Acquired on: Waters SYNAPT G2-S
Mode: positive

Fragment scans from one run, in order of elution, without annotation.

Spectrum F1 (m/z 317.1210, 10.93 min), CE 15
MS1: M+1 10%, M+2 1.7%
164.1076 27
169.0747 20
173.1078 31
188.0552 21
199.1327 33
200.1180 51
202.8908 39
213.0674 35
230.1913 29
237.1402 19
249.0901 31
317.1191 100

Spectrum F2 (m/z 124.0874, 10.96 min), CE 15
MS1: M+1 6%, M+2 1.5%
114.8894 100
124.0863 99
124.0912 75

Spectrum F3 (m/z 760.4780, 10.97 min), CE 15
279.9556 16
313.8619 16
356.9776 14
424.3661 19
495.8408 15
517.6142 13
556.7369 14
688.3264 17
709.2281 12
717.0288 20
730.4720 21
730.4899 21
760.4721 100
760.4840 97

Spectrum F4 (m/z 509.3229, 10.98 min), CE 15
114.8925 47
120.0072 53
124.0180 33
136.0525 33
221.0135 44
292.6912 49
298.3494 58
330.7446 54
353.7126 35
364.3760 32
406.7024 100
409.1788 63
424.3783 54
493.5656 32

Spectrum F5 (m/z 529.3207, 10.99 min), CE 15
122.9236 88
158.9681 32
240.8585 28
255.0549 34
263.7951 28
282.0793 34
328.1158 100
343.2091 30
366.3039 40
465.1697 46
465.5442 28
500.4682 42

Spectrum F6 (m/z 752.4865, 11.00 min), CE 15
244.9579 53
278.9273 57
530.7116 55
570.5153 58
611.2934 52
611.3644 85
685.3090 63
687.4550 77
716.9567 65
717.9482 100
726.7637 60
742.2943 52
749.4905 57
752.4974 73

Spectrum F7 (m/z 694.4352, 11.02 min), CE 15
137.0627 6
175.0999 6
228.9900 7
258.1482 6
269.2613 7
352.8048 7
374.9352 6
426.0053 5
505.0862 6
550.3011 5
569.4652 5
629.5744 5
656.9645 7
694.4349 100

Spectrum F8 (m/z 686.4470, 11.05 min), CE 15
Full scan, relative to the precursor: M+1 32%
185.1383 9
248.8627 14
270.8811 11
341.0196 9
344.0144 11
472.1664 10
527.0288 9
642.9300 23
643.4287 13
643.9208 14
650.8969 16
652.5192 14
683.2518 21
686.4517 100

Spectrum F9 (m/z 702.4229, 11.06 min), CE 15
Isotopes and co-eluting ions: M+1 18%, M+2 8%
106.9525 73
206.8886 34
226.9502 42
226.9555 100
258.9002 36
298.9654 36
314.0515 40
384.7852 34
402.1835 36
429.1433 44
576.7369 55
619.1861 50
659.8756 55
660.4066 90

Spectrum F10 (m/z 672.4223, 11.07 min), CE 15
112.8963 71
232.8966 29
242.9335 33
288.8265 25
292.9598 35
316.7960 32
344.2779 20
408.0212 38
428.1951 37
504.0202 28
535.7930 24
642.4126 41
672.4161 92
672.4277 100

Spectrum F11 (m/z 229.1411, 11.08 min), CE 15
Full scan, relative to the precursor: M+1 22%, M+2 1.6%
108.0538 50
114.1123 33
124.0777 35
146.0678 44
155.0614 42
163.0988 48
173.1073 100
176.1175 58
177.1118 87
185.1056 65
198.1125 44
199.0922 85
216.0738 90
229.1414 52

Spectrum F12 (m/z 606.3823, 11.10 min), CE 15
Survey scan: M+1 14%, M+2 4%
140.1297 8
180.0089 8
249.2746 8
268.8481 11
281.8272 8
302.9381 10
358.2086 8
384.6588 15
392.8907 8
412.7893 8
425.0952 11
426.2182 9
455.2437 10
606.3835 100

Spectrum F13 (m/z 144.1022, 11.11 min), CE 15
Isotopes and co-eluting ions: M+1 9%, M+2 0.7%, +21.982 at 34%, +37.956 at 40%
103.9530 33
105.9526 100
115.0542 47
126.0465 43
129.0532 40
144.1001 77

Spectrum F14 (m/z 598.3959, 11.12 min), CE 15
122.9232 15
212.9492 8
226.9609 7
361.9229 6
365.9210 5
406.9481 6
530.4906 9
533.7540 6
541.4180 7
567.9268 7
572.0291 7
581.4355 9
588.5378 5
598.3956 100

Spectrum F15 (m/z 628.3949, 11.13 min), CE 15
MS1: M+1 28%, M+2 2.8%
106.9488 33
122.9228 67
190.9149 59
230.1749 33
234.8168 43
280.0579 54
359.0757 52
360.0004 35
433.0483 35
460.8986 57
520.7795 100
569.5027 57
572.7181 57
603.6162 41

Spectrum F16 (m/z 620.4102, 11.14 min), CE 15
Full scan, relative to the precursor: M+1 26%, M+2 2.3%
151.9515 100
189.9921 56
209.0161 74
262.9440 49
334.7328 49
359.0513 62
402.0988 74
418.2191 56
450.9729 46
518.1562 77
524.7113 90
587.0734 62
604.5085 82
618.7130 54

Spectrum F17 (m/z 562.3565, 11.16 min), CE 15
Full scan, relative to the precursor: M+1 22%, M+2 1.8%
107.0826 57
122.9282 48
166.1387 49
353.1615 54
379.4610 53
429.3008 65
448.4585 64
500.9146 48
518.9534 51
519.0967 66
519.2413 55
532.5616 66
560.5551 49
562.3522 100

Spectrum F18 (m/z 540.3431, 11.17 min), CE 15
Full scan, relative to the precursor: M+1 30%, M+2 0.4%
194.7705 39
211.1830 57
254.1922 49
283.2613 37
320.9420 40
366.2958 39
369.4017 97
410.2038 48
487.0580 39
502.3839 45
510.3451 37
521.3849 58
521.5246 45
540.3436 100

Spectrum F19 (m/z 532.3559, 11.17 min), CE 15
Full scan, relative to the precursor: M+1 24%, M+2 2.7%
106.9525 5
133.9850 7
135.0042 4
218.8417 8
262.0706 6
281.0516 8
299.1913 5
306.8537 4
368.8702 5
427.8712 4
438.9252 7
453.8110 6
502.9117 5
532.3545 100

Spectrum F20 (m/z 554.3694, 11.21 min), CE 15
112.8965 54
162.9914 79
178.8497 64
182.8719 50
202.8852 68
266.9946 54
281.9778 79
358.9487 54
421.9336 50
448.1094 68
487.1639 82
520.5724 100
540.5388 50
542.2816 96

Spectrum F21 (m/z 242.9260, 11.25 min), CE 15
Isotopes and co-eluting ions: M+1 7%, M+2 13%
119.0728 24
133.0590 50
134.0714 37
146.0864 45
146.8214 30
162.1072 51
170.0861 20
171.0836 42
172.0999 30
187.0973 51
188.0986 21
199.1022 100
200.1172 30
226.1030 21

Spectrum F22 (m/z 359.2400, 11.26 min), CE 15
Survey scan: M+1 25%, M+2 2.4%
119.0860 10
176.1157 9
196.1212 7
224.0332 9
249.1419 10
279.9904 4
286.1457 7
295.8405 8
298.3280 10
311.7261 5
316.1119 7
359.2373 100
359.2451 63

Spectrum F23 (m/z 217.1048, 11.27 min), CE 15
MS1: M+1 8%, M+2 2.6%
120.0814 23
121.0871 56
143.0851 27
146.0716 53
148.0876 46
152.1412 100
160.0813 22
160.0903 35
161.1169 37
164.0963 47
180.1029 23
189.1128 44
202.0615 43
217.1051 24

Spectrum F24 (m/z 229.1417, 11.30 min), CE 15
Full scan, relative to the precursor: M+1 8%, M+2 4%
103.0310 18
106.0560 32
134.9991 64
135.0576 25
144.0826 17
159.0954 51
163.8452 30
174.1271 86
175.1483 45
183.1748 28
185.0825 31
190.1353 100
202.1347 41
203.0776 34

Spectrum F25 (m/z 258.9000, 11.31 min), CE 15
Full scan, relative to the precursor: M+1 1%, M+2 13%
104.0478 42
107.0831 45
124.0838 47
144.0804 49
148.1115 100
158.0943 64
179.1187 40
185.1067 36
188.0939 45
188.1433 45
200.1172 43
216.1755 48
218.1274 64
243.1278 74

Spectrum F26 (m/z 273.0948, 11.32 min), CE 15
124.0887 100
124.1127 42
147.1058 44
148.0833 91
158.9759 47
174.1280 89
175.1021 67
176.1186 62
176.1447 49
180.0821 58
187.0614 44
214.1006 64
238.1378 42
256.1848 53

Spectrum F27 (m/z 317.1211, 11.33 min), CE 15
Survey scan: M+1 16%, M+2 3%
123.0829 70
133.0992 32
149.0377 44
164.9357 32
245.1247 78
272.1524 57
274.7909 72
279.0357 42
289.1183 30
302.1870 59
317.1181 100

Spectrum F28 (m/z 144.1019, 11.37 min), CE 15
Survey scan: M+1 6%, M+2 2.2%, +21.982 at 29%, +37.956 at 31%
103.0311 51
105.9267 29
107.0603 16
112.0292 19
120.0823 30
131.8690 49
132.0796 20
134.0546 16
142.0562 16
144.1036 100

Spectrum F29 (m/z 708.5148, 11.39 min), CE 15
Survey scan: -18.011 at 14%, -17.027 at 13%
175.0328 26
204.9150 31
212.1497 39
286.1772 43
367.3926 51
440.2032 36
495.2545 53
495.2665 41
495.2758 29
496.2674 34
607.3888 100
663.4529 49
664.4597 21
708.5051 27

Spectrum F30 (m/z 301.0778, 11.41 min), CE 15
122.0944 72
132.0821 100
174.0937 19
183.0894 17
188.2276 17
195.0237 28
202.1304 20
206.0910 30
231.0849 23
299.1283 23

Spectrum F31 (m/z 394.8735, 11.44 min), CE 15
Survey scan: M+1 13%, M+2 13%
126.8504 53
142.9494 59
158.1516 64
228.1285 47
230.9431 64
242.8877 68
252.9382 100
255.0584 55
279.7633 53
280.9494 49
327.6818 85
335.1418 45
339.1841 51
348.3895 64

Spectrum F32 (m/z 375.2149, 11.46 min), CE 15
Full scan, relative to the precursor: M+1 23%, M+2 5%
106.9526 62
141.9816 44
160.2093 58
205.1321 60
295.1381 100
302.1896 48
323.1440 62
358.3092 50
360.2527 40

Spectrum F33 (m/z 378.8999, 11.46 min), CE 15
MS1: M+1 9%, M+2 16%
150.9780 48
183.0894 67
212.1198 67
226.1037 100
232.1133 45
242.9302 55
332.3311 73
340.1539 48
363.1089 79

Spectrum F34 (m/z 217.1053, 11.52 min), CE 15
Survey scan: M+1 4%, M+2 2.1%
108.0817 91
119.0617 59
129.9782 33
132.0806 37
133.0760 61
134.1001 39
136.0768 35
143.0506 100
159.0728 78
172.1023 52
173.0706 52
174.1202 63
217.1032 88
217.1089 98

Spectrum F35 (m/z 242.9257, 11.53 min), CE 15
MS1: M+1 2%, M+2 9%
107.0763 89
117.8895 62
133.0651 81
145.0711 73
159.0916 89
161.0819 62
170.0736 63
172.1144 52
205.1333 56
213.1236 56
216.1127 100

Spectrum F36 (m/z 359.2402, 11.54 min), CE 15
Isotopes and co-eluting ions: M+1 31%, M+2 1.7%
185.1147 5
186.9943 8
217.1804 13
224.0264 6
227.0300 5
359.2413 100

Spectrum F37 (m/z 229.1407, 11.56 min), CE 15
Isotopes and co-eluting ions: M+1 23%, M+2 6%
104.0640 52
117.9190 79
118.0650 50
119.9031 81
119.9384 60
121.9074 61
123.1154 64
132.0809 71
148.0852 71
158.0471 55
158.8088 55
174.0509 50
174.1113 62
220.9942 100

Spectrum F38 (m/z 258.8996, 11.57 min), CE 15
121.0392 60
121.0907 58
128.0627 39
135.0918 100
138.1027 34
138.9064 69
149.0814 32
152.9316 48
156.0920 45
158.0835 56
176.0809 50
216.0961 47
217.0211 32
228.9812 71

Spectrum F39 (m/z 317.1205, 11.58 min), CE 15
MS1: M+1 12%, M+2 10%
187.7902 16
233.1335 20
238.1308 20
259.1199 14
307.9629 20
317.1198 100

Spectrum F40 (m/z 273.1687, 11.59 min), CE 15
123.1244 42
143.0840 58
150.1074 64
158.0966 44
167.0783 44
175.0577 33
175.1209 31
199.1014 58
230.1550 47
248.1865 42
254.0605 33
256.1290 42
273.1687 100

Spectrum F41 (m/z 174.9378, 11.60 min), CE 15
118.0580 40
121.0884 52
131.0714 36
134.0983 43
136.0213 100
144.0795 34
147.0790 41
157.0458 28
159.0274 45
160.0866 81
161.0929 33
161.0987 42
163.0337 59

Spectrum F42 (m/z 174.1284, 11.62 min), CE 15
101.0908 53
103.0271 35
104.0538 53
105.0460 41
120.0366 43
132.0796 45
143.0810 41
144.0834 45
146.0971 76
152.8487 47
158.0669 51
158.0971 100
159.0577 57
160.0654 86

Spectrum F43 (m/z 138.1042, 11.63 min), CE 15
105.7666 95
107.0611 100
138.1031 71

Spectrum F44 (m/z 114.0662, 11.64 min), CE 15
114.0653 100

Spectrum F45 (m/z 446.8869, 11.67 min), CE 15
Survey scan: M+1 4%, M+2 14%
106.9513 71
149.0249 74
158.9640 84
163.9693 68
174.9365 100
175.0194 61
175.1454 77
200.9335 84
235.2174 45
243.8620 84
320.1807 97
433.3316 52

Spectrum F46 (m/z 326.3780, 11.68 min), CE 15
159.0839 16
181.1779 17
187.1124 49
245.1050 28
271.1582 30
285.2493 22
286.1700 26
299.1938 28
312.3251 23
326.3795 100

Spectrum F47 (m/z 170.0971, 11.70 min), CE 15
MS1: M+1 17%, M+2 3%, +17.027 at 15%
105.0714 48
114.0648 51
120.0823 49
121.9773 38
122.1073 40
122.8343 40
131.9113 45
132.9674 40
142.0776 40
149.8191 83
157.0827 100
165.9125 55
167.0775 43
170.0932 75

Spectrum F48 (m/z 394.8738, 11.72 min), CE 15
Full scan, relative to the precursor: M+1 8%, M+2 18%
108.0865 71
112.9588 36
131.0833 80
134.0954 32
144.0779 32
187.0142 34
188.0272 48
221.1175 59
276.8146 43
277.8716 100
320.0165 45
322.9691 73
355.1496 45
357.1451 43

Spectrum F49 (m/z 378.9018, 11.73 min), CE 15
106.9481 100
200.1095 80
249.0511 84
280.1825 76
368.6985 68

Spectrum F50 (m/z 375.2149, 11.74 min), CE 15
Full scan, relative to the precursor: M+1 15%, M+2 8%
199.0810 100
213.1535 52
249.2006 78
251.0417 93
279.2324 70
294.9015 59
366.2047 82
375.2132 70

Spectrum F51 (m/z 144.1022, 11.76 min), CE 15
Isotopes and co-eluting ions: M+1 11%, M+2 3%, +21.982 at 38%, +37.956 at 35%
102.1423 42
103.9546 29
105.9524 88
117.0584 48
144.1003 100

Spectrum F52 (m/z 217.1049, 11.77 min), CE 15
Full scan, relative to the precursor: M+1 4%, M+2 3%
149.0576 65
162.1052 100
176.0799 31
176.0961 56
178.1386 69
203.1181 48
203.1449 54
205.1289 38

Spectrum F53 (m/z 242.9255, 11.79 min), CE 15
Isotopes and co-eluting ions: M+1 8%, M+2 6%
109.0744 100
124.0839 44
127.0330 94
130.0604 54
147.1334 35
148.0867 31
151.0814 31
163.0879 58
173.0795 35
189.1388 35
201.1141 46
214.1217 96
214.1305 37
224.0010 31

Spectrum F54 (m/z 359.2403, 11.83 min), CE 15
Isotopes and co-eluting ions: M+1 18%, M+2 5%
151.1136 11
206.0089 11
223.0836 13
224.0293 13
252.8008 10
254.0813 14
286.9540 13
316.1381 13
340.2422 11
345.2050 10
348.2248 15
351.3190 17
353.0388 14
359.2373 100

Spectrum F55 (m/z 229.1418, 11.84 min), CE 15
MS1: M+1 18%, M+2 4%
107.0592 100
115.0519 50
130.0650 48
142.0832 70
143.0592 52
144.0786 72
144.0819 37
171.1051 40
172.0957 60
174.1258 51
174.1316 36
190.1356 48
200.1214 43
223.0861 48

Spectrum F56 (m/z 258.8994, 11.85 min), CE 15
120.0826 29
121.0891 29
137.0951 38
158.0918 38
159.0935 38
160.0782 38
160.0868 100
185.1070 100
188.1273 37
190.9898 35
215.1589 52
217.1637 77
240.0963 35

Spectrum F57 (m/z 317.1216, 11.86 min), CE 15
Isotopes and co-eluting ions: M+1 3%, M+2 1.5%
151.1119 42
158.0944 37
189.1026 54
231.1807 40
257.1524 40
262.9857 37
278.1611 40
317.1260 100

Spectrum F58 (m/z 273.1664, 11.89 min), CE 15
125.0059 53
131.0743 24
134.9550 27
154.9690 28
171.0809 35
181.8698 66
187.8475 38
194.1002 23
197.1889 32
216.0623 27
249.2177 45
263.0109 35
263.8627 24
273.1682 100

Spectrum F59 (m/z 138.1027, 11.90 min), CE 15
121.0757 100

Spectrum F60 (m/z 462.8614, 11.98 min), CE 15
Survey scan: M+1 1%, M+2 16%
106.9516 22
122.9256 100
191.0797 24
226.9531 31
231.1352 17
296.9339 17
391.2881 20
422.3459 22

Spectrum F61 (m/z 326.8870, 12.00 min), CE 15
109.0758 41
154.9660 22
184.2087 56
186.2224 100
203.1615 49
210.1059 21
218.9678 28

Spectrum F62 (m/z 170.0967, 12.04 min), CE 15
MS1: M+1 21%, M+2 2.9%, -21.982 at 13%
116.0626 61
124.0862 76
130.0658 85
144.0803 97
153.0695 100
154.0656 42
156.0837 73
159.1066 48

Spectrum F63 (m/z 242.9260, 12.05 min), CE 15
119.9743 50
132.0661 50
163.0948 33
182.0726 69
196.0998 67
197.1483 45
198.1058 36
199.0981 86
203.1035 100
213.0768 45
228.1090 36
240.2496 55

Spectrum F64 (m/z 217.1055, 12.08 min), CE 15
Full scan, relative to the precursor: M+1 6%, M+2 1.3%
128.0617 98
142.1346 63
147.9492 74
149.0337 67
149.0723 56
151.1580 65
159.0906 65
164.1307 63
175.0990 100
187.1239 80
194.9322 59
202.1379 65
204.7698 56
217.1039 74

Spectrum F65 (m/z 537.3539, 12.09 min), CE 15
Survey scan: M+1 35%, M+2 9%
133.0836 58
178.1471 100
200.8660 48
277.2085 45
281.0463 64
282.2821 38
320.1648 52
325.9115 48
346.8367 48
477.1208 52
495.2456 53
513.8765 43
527.2282 60
528.5354 57

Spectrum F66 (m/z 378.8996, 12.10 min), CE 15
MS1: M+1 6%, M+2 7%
106.9478 43
132.9830 43
170.9447 63
172.0910 100
201.2006 44
230.2105 98
258.1417 31
269.8118 26
272.9351 48
291.1049 81
320.8867 26
338.8244 43
340.1895 48

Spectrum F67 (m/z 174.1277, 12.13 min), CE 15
106.0665 31
108.0683 35
132.0836 31
136.0953 67
140.0493 29
144.0804 100
146.0827 31
149.0812 39
158.0944 61
159.0669 31
159.0783 29
174.1257 31

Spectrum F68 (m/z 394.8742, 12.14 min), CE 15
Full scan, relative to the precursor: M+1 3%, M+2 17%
190.0998 79
230.1642 100
256.1537 74
378.3178 95

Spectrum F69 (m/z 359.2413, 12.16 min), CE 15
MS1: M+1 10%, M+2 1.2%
123.8770 10
193.9509 11
215.0946 17
231.9488 11
273.7461 11
291.2123 15
302.7195 13
317.3396 12
323.0442 12
333.1479 13
347.2117 15
354.9611 12
359.2380 100
359.2446 41

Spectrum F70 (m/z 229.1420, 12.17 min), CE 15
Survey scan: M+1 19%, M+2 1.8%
111.0161 43
132.0820 33
134.0756 34
134.0966 37
174.1308 70
184.0782 41
184.1010 46
187.0046 37
191.1278 65
201.0459 37
202.1411 48
213.0942 33
213.1279 39
229.1391 100

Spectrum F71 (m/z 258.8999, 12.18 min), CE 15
135.0939 54
144.0798 50
147.1079 56
162.0899 50
171.1023 54
172.1131 77
177.0919 100
179.8506 94
186.0753 60
188.1307 92
189.1539 62
213.0864 62
219.0584 50
225.1295 67

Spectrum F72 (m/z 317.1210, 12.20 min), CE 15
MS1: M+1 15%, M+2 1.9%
109.0740 56
121.0777 16
145.0066 20
161.1184 18
180.8938 19
182.9054 21
203.0172 16
215.1201 23
225.0364 29
234.1876 20
278.1437 24
317.1198 100

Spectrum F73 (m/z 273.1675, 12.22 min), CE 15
102.0661 34
115.0644 35
118.0080 36
136.8208 30
146.0520 35
156.9180 32
183.1210 29
184.0487 27
228.1236 30
228.9129 27
259.7815 33
269.7305 47
270.2603 32
273.1664 100

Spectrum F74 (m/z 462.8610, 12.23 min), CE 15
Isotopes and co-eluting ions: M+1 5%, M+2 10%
107.0138 61
122.9270 100
132.0369 99
224.0349 63
224.7755 53
252.2110 66
258.1004 76
273.1734 56
287.2798 66
290.1356 50
303.0397 61
305.2311 84
340.8561 41
429.1241 56

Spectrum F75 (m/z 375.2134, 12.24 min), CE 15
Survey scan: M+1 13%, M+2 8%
205.0240 59
255.2363 59
256.0211 96
258.8506 52
293.1849 100
297.1411 56
302.1860 85
359.1840 96
361.8493 96
371.1404 96

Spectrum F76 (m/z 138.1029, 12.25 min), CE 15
138.0896 52
138.1047 100

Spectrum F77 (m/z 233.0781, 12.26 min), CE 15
108.0810 35
111.0919 76
115.0430 38
124.1110 42
131.0749 36
136.0881 89
148.0875 33
149.0492 49
163.9710 33
174.1306 100
175.0875 42
215.0933 42

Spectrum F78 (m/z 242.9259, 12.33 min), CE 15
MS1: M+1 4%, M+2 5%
102.0909 52
124.0887 71
130.0663 67
159.0870 58
160.0842 100
160.0984 56
164.1116 60
165.1020 96
172.0995 51
182.0612 51
185.0970 55
185.1049 43
188.0973 44
239.7681 47

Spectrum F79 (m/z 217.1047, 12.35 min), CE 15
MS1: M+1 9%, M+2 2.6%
101.0468 57
124.9398 62
128.0630 100
134.0638 55
136.0889 85
148.1189 83
155.9637 66
158.7987 83
160.0970 55
162.0930 64
178.8671 66
201.7602 72
201.8585 57
217.1072 72

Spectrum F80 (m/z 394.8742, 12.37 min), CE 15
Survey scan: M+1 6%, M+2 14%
122.9737 94
124.9247 77
134.0939 74
141.0638 57
230.1411 48
242.8924 74
303.2274 100
347.1558 48
367.1488 48
369.8447 84
374.3432 48
378.3753 81

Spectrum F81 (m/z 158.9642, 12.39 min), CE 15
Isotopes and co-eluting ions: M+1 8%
120.0814 51
121.0738 64
131.0613 38
133.0786 100
142.0658 59
144.0567 58
145.0751 46
147.0756 79

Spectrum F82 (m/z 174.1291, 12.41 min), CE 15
100.8601 46
109.0667 69
113.0911 54
117.0559 71
125.8405 48
129.0495 65
130.8226 100
131.0693 63
136.1011 65
148.0862 50
156.8386 81
158.8045 52
162.1180 50
171.9495 60

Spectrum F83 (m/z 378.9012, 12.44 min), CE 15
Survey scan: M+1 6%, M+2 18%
226.0329 48
284.1407 52
292.1234 64
298.1656 36
313.1993 69
313.2952 100
321.1125 83

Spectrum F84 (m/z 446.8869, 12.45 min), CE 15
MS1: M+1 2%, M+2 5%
106.9507 100
118.1112 27
200.8592 29
252.8813 63
255.0532 65
261.1356 37
407.2560 29

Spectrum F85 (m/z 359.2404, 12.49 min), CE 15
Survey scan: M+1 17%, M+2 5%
121.8519 12
165.9293 9
170.9564 9
182.0172 11
204.0472 10
242.7285 8
259.1512 12
260.0880 14
325.1615 8
330.2540 11
343.3629 8
345.0623 11
354.0702 14
359.2376 100

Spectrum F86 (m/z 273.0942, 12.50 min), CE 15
132.0116 45
150.0536 41
175.9865 37
186.8243 43
191.0823 51
194.0970 37
201.1386 59
215.1324 39
216.1753 47
232.1119 51
233.1051 43
235.1539 57
239.0068 63
255.1839 100

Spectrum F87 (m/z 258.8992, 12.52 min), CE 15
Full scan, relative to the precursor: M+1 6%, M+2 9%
103.0559 87
107.0709 100
133.0987 70
154.0273 50
156.0591 47
176.1042 63
177.1216 50
220.0186 53
228.1209 67
230.1449 66

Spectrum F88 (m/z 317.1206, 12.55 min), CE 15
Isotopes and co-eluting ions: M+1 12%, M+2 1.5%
122.0999 36
122.8381 29
134.9229 33
155.1334 37
158.9464 31
179.1566 30
184.1917 32
206.1175 47
244.8893 32
252.9109 48
254.9026 43
271.7665 29
292.8752 32
317.1222 100

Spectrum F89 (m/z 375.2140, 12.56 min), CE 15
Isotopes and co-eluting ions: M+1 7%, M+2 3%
106.9487 100
148.0880 46
148.8887 78
156.9854 41
166.0006 72
175.8366 63
199.9934 46
200.2546 52
276.0586 59
288.1102 50
290.8550 41
303.3035 39
308.2566 46
322.1082 67

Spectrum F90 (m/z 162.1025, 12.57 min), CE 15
107.0610 38
107.0714 61
120.0801 32
123.0740 29
123.0901 52
131.0715 37
136.0947 100
136.1085 37
147.0760 37
149.0705 24
160.0874 42
162.1035 66

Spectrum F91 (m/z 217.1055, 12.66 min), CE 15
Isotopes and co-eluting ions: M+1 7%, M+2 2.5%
111.0674 74
120.0566 38
121.0778 77
137.1068 74
147.0913 100
151.1216 49
162.0763 77
162.1005 95
163.0305 56
171.0793 90
173.0931 38
176.1155 38
202.1555 38
217.1068 56
